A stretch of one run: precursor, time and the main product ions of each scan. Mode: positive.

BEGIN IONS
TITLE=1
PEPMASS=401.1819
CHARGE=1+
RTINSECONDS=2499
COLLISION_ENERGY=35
303.354 49
365.130 72
383.217 999
END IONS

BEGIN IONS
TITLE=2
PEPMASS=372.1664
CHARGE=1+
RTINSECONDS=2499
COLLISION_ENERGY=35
126.854 72
132.834 45
144.864 48
150.040 52
164.962 999
174.096 126
181.928 41
210.190 108
225.973 164
247.209 102
262.300 113
267.076 68
268.046 40
270.086 52
295.325 52
318.214 48
325.173 82
326.824 817
344.235 67
352.978 334
354.202 768
355.375 271
362.076 40
363.382 205
END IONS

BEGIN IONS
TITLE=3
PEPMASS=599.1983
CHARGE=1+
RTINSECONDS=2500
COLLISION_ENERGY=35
280.986 77
316.168 53
328.001 64
394.131 56
435.454 82
486.353 64
523.613 60
527.787 48
528.397 48
555.736 76
563.408 65
564.280 802
568.347 175
571.884 52
581.603 219
582.267 999
END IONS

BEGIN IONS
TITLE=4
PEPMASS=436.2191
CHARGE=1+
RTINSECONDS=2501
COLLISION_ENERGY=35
147.013 186
267.233 268
272.122 205
273.191 846
274.154 619
287.158 165
289.229 404
292.901 189
309.799 165
315.983 206
349.407 267
363.332 400
383.239 286
392.454 185
393.171 385
394.330 225
399.413 229
400.101 305
414.418 614
417.007 999
418.131 647
427.118 245
END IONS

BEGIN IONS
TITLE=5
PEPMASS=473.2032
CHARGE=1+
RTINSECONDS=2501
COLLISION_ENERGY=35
207.159 415
225.095 104
311.091 246
321.042 118
341.361 68
345.229 65
366.362 53
367.187 89
368.693 65
387.303 62
409.302 63
411.205 60
429.319 321
437.286 114
454.215 61
455.359 999
464.123 120
END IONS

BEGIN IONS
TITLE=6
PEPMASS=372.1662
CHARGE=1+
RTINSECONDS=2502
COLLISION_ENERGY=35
123.904 42
137.979 100
163.052 101
164.965 999
167.047 46
168.088 42
173.067 68
180.920 46
207.974 127
210.118 75
219.094 55
226.021 105
226.987 87
264.963 57
283.333 77
284.324 49
305.926 54
326.303 285
327.040 922
328.380 89
341.206 84
342.097 58
343.260 48
352.103 251
354.194 452
355.254 289
END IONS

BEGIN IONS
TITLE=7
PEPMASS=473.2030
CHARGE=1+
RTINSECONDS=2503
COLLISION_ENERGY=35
189.112 110
207.122 654
225.144 142
249.020 78
261.072 70
309.284 47
311.155 111
321.023 182
353.206 87
361.303 40
383.305 82
401.290 49
413.302 68
426.326 85
429.282 453
437.108 252
443.046 78
444.382 52
445.207 57
454.399 367
455.349 999
456.128 91
END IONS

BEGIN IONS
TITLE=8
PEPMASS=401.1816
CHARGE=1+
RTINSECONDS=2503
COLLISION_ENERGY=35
365.174 52
383.262 999
END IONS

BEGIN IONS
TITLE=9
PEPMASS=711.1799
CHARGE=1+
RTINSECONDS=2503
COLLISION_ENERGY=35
301.206 509
463.176 275
505.112 50
549.118 999
625.124 155
667.296 45
END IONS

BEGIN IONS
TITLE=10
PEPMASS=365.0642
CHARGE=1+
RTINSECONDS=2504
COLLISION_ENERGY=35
135.113 132
167.056 64
169.150 91
175.129 131
201.006 395
203.048 86
217.057 165
225.095 67
231.111 109
243.205 315
249.222 43
259.170 298
261.233 252
279.203 66
287.182 60
303.359 90
319.041 78
321.144 100
329.344 57
333.215 54
347.097 999
END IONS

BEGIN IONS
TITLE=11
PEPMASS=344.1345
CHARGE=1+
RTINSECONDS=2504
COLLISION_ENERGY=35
165.121 94
185.145 62
195.055 131
200.072 67
201.073 62
216.818 57
223.001 146
225.005 58
266.276 53
285.297 62
299.069 233
301.727 160
308.301 136
309.205 155
309.923 67
312.113 53
317.105 231
326.384 499
327.169 999
328.175 75
330.067 62
END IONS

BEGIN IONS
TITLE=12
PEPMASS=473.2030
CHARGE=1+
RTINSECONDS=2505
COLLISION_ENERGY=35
148.990 44
155.003 44
179.013 56
191.044 48
207.079 999
219.128 59
224.867 250
230.793 67
248.297 56
249.173 134
290.171 48
309.297 110
311.086 237
321.097 320
325.144 175
326.890 75
331.236 44
353.165 60
367.257 88
369.208 76
397.392 86
411.178 67
426.470 80
429.294 667
436.758 115
437.383 486
445.404 60
455.332 835
END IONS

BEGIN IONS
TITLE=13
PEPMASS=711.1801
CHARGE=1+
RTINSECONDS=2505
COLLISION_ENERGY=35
301.105 580
463.202 259
505.222 49
548.615 105
549.284 999
625.193 206
667.348 44
END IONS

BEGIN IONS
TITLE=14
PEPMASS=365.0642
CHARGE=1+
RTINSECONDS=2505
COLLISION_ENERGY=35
107.050 66
169.021 56
175.174 56
201.008 424
215.119 49
217.149 131
225.129 191
230.989 92
243.174 214
259.143 346
261.234 221
279.162 109
301.367 55
321.181 199
337.329 82
347.214 999
END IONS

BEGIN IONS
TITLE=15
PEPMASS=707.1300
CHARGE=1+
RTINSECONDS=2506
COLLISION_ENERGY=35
379.152 120
381.148 311
542.774 55
544.030 149
545.010 999
689.358 61
END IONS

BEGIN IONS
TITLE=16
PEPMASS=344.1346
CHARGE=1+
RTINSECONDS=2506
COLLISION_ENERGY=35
147.103 82
150.989 126
164.918 75
171.092 96
172.947 74
189.874 75
209.251 60
222.101 206
223.184 912
252.180 75
254.842 111
271.014 192
285.123 178
299.300 81
301.137 89
309.376 45
313.110 194
314.899 53
317.131 456
318.109 89
327.270 999
330.189 154
336.147 118
END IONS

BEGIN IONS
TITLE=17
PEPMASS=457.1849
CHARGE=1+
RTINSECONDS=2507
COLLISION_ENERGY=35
144.060 72
187.110 66
205.096 479
277.230 73
295.121 999
305.083 47
307.251 144
325.138 217
337.279 71
367.180 107
413.329 229
438.722 77
439.365 287
END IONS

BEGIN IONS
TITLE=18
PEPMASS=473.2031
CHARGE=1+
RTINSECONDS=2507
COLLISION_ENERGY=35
163.072 54
207.094 113
208.077 196
260.127 63
295.189 164
311.213 67
388.214 42
420.701 83
430.262 114
437.871 77
455.513 333
456.865 999
END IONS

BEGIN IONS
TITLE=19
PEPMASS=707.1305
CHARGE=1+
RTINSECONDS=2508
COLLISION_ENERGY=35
378.408 42
379.170 128
381.106 499
544.362 346
545.065 999
688.512 82
689.382 59
END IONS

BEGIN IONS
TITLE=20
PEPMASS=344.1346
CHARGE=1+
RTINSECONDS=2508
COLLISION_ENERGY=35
169.100 55
191.152 58
223.187 791
254.973 259
268.111 62
284.189 55
299.192 354
301.104 152
326.971 999
327.945 101
END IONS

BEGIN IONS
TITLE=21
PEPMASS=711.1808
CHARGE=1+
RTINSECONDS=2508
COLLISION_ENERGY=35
301.107 527
463.091 279
505.187 46
549.158 999
625.240 163
667.199 52
693.202 41
END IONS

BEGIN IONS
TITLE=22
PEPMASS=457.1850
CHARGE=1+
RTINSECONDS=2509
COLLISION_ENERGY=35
187.071 83
205.096 421
277.174 77
295.202 999
307.261 86
325.031 225
337.315 71
367.258 130
413.321 152
421.232 46
439.305 296
END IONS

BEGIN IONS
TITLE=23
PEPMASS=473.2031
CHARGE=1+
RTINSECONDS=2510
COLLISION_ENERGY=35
205.093 41
207.090 95
208.133 42
260.180 119
295.095 146
325.105 41
430.227 46
438.273 76
455.400 135
456.275 293
457.102 999
END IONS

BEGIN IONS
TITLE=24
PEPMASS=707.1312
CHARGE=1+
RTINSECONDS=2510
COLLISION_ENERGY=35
271.167 42
379.161 113
381.057 521
541.903 45
543.256 60
544.219 340
545.065 999
688.443 40
689.275 70
END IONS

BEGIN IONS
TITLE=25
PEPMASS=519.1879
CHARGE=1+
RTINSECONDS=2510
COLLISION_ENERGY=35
207.084 70
271.168 51
327.193 196
339.180 89
357.231 999
473.012 64
489.177 56
500.167 42
501.248 321
END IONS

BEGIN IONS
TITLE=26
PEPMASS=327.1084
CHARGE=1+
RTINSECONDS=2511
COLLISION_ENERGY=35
136.989 69
145.068 74
147.019 93
153.115 151
164.933 60
215.129 115
221.250 57
233.001 92
245.299 44
251.208 65
255.085 91
261.012 62
269.267 142
270.250 526
281.217 398
281.913 41
283.186 55
284.254 44
295.165 274
296.334 49
297.279 52
298.365 349
299.208 61
309.160 999
312.107 46
END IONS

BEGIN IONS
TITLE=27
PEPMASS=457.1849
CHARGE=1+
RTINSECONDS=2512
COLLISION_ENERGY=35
205.098 529
277.178 92
295.217 999
307.255 98
325.179 173
337.163 86
367.077 145
413.303 109
439.310 240
END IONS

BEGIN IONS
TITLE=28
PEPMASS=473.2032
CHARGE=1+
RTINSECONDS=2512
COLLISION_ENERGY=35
205.013 64
207.057 174
208.083 52
295.150 219
311.186 47
325.160 40
430.416 51
437.347 41
438.503 87
455.480 153
456.493 358
457.114 999
END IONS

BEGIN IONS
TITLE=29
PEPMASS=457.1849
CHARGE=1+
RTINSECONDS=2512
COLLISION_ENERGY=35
143.942 53
187.107 44
188.212 77
205.181 364
206.131 302
260.156 49
278.250 81
289.232 41
295.148 713
296.176 999
307.309 152
308.324 76
325.213 70
326.232 187
337.083 47
338.214 120
357.997 40
367.148 71
368.107 129
413.249 316
414.253 159
422.215 48
439.342 159
440.306 317
END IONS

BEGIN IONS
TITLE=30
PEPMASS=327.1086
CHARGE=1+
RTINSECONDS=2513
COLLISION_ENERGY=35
133.054 111
163.014 64
165.061 182
179.123 62
193.183 98
215.107 174
223.076 71
228.041 82
229.144 89
233.112 84
233.986 82
239.174 55
244.766 62
250.105 45
251.067 112
263.090 66
269.237 347
270.200 999
277.058 56
281.233 584
287.061 42
291.298 47
295.175 103
297.348 60
298.366 314
299.299 252
308.219 90
309.232 953
END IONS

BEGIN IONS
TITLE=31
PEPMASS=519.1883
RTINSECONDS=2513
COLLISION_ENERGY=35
207.127 75
249.092 42
321.095 60
327.229 213
339.172 83
357.245 999
472.789 55
475.260 58
501.333 342
END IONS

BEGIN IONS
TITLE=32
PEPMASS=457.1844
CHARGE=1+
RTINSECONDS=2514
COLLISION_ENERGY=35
163.092 45
187.097 49
188.194 45
205.080 514
205.993 394
278.195 56
289.110 47
290.277 42
295.114 863
296.181 999
307.183 140
308.242 67
310.239 55
325.119 81
326.190 163
337.259 49
367.222 101
368.306 160
395.259 93
413.268 270
414.361 159
421.725 43
439.318 211
440.310 372
END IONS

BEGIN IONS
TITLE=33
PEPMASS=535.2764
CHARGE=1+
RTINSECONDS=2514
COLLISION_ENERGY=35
166.960 75
230.849 82
259.109 62
269.288 115
287.197 875
317.310 76
318.169 103
339.381 74
345.190 116
349.195 69
359.383 229
371.244 49
373.184 336
387.234 571
405.259 164
421.204 75
430.292 109
431.162 130
447.239 132
459.373 82
461.157 144
475.270 101
491.393 175
517.296 999
END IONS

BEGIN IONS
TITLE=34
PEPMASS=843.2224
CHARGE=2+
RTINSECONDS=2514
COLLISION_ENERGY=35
286.182 47
301.103 480
463.261 766
505.210 75
549.231 700
595.334 143
681.135 699
711.237 999
END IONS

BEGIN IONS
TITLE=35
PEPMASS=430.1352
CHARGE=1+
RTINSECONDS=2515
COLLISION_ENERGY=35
230.785 192
248.940 303
257.256 83
265.143 219
267.259 207
287.210 72
302.938 61
313.115 57
367.287 848
368.249 82
393.410 81
395.041 80
401.293 45
406.460 45
411.337 999
412.418 129
415.093 67
421.267 64
END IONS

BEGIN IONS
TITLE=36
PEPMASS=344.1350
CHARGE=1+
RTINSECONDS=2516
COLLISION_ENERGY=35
165.032 241
223.167 47
325.198 106
326.177 157
326.875 999
END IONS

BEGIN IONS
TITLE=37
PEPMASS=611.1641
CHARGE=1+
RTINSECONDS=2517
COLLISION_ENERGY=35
271.083 219
272.115 251
303.094 999
465.071 207
END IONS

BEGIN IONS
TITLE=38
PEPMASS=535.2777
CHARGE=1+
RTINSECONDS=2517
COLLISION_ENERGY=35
273.095 56
287.045 276
289.171 67
315.157 56
317.375 130
355.307 176
359.315 363
373.065 77
375.261 88
387.185 629
403.736 100
405.292 128
412.906 46
439.301 61
447.496 125
448.981 268
459.207 186
475.216 77
486.870 56
491.477 412
493.683 111
505.144 83
507.201 105
517.293 999
521.376 66
526.419 110
END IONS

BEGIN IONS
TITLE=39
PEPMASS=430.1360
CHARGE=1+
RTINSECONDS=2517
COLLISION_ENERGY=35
126.901 128
182.999 43
195.156 44
223.231 66
230.965 465
248.991 586
263.039 51
265.279 105
266.188 78
267.145 321
271.220 62
273.017 66
283.326 116
341.282 62
367.377 874
368.380 146
369.274 207
376.770 214
383.399 152
385.446 91
389.304 65
393.259 127
395.053 191
402.448 55
411.413 999
412.825 474
END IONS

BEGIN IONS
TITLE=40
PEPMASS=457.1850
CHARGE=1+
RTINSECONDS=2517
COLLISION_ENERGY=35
163.121 44
188.183 61
205.167 303
206.136 377
277.163 56
278.172 66
295.144 999
296.233 964
307.381 120
308.279 46
310.144 105
325.286 102
326.246 80
367.659 81
368.273 91
372.012 62
393.291 63
395.282 82
397.209 115
413.334 444
414.339 450
439.363 53
440.322 491
448.989 84
END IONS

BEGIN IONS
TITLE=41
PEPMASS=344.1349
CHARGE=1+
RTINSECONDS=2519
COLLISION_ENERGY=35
164.932 235
223.129 83
325.234 201
326.271 224
326.876 999
END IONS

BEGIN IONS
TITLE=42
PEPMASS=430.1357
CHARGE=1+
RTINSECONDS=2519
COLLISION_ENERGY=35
231.152 344
247.193 65
248.866 418
267.315 212
309.050 49
341.239 55
367.163 336
371.407 52
377.190 55
385.211 245
395.214 42
401.111 46
411.247 999
412.462 722
413.348 56
END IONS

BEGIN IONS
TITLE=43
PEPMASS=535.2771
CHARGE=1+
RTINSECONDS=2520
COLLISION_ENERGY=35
181.100 63
269.233 68
273.103 68
287.120 255
296.351 74
335.242 189
345.323 133
359.268 182
359.994 98
381.257 62
387.137 989
389.064 97
393.341 74
394.447 68
405.194 201
421.127 74
456.804 62
459.369 68
461.357 68
473.466 135
481.329 104
481.984 164
491.335 105
503.049 62
503.664 81
507.424 98
517.376 999
526.022 68
END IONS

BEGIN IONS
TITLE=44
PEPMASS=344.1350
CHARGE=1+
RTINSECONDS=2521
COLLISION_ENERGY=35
164.943 290
223.038 121
325.266 340
326.235 246
326.903 999
END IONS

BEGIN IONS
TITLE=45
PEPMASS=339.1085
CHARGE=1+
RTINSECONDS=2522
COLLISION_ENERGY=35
146.883 999
320.381 50
321.241 124
END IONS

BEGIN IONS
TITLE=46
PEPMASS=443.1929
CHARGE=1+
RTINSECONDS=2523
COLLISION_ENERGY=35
141.021 75
218.140 49
233.126 135
257.058 45
259.266 42
263.078 398
280.819 162
311.367 41
325.972 51
327.039 96
339.283 41
367.198 72
377.838 42
382.949 66
399.312 231
407.296 50
413.228 42
425.130 999
426.346 48
428.326 62
END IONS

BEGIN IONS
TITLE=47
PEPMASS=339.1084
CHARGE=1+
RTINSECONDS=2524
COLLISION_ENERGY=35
146.922 999
321.297 137
END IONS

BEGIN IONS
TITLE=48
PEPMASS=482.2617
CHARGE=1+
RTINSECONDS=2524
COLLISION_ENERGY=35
153.182 125
171.080 999
302.257 63
320.399 64
363.381 59
394.389 45
416.764 71
417.934 67
423.402 43
434.857 59
436.153 81
446.501 67
463.307 55
464.286 152
465.461 130
END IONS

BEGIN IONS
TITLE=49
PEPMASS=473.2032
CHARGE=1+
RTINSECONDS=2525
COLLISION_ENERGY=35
176.963 48
206.979 249
225.183 52
249.070 75
251.157 137
267.249 181
303.062 48
311.131 54
411.431 53
413.060 56
427.306 107
429.312 999
437.068 265
437.741 42
451.978 77
454.458 112
455.403 861
456.560 60
466.456 92
END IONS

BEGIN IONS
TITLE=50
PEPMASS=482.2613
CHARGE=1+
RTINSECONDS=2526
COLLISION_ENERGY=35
152.930 528
170.994 999
228.152 53
266.878 68
285.175 90
309.107 89
317.110 74
320.893 74
333.211 124
335.388 102
351.332 58
380.066 140
408.718 93
409.789 79
414.335 53
416.438 79
423.148 89
437.770 53
444.803 97
446.243 74
458.164 48
463.557 464
464.550 426
465.304 74
466.285 218
471.463 79
472.826 375
END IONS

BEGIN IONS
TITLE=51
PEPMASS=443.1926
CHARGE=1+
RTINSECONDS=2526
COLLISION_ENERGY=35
127.935 43
175.062 117
230.016 85
231.076 64
233.208 107
247.225 80
263.152 414
272.330 157
277.261 102
304.176 60
311.097 64
322.900 64
326.371 69
327.283 186
328.116 101
353.422 54
369.213 208
383.249 64
386.897 96
389.680 54
394.435 53
399.243 736
407.349 74
425.328 999
434.219 94
END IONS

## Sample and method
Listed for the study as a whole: Petroselinum crispum, blank sample
Acquired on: LTQ-FT (Thermo Fisher Scientific)
Run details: treatment: cultivation shelf grown, 15N labeled; organism: Petroselinum crispum; cultivar: Paramount; tissue: shoot
Title: LC-MS analysis of parsley
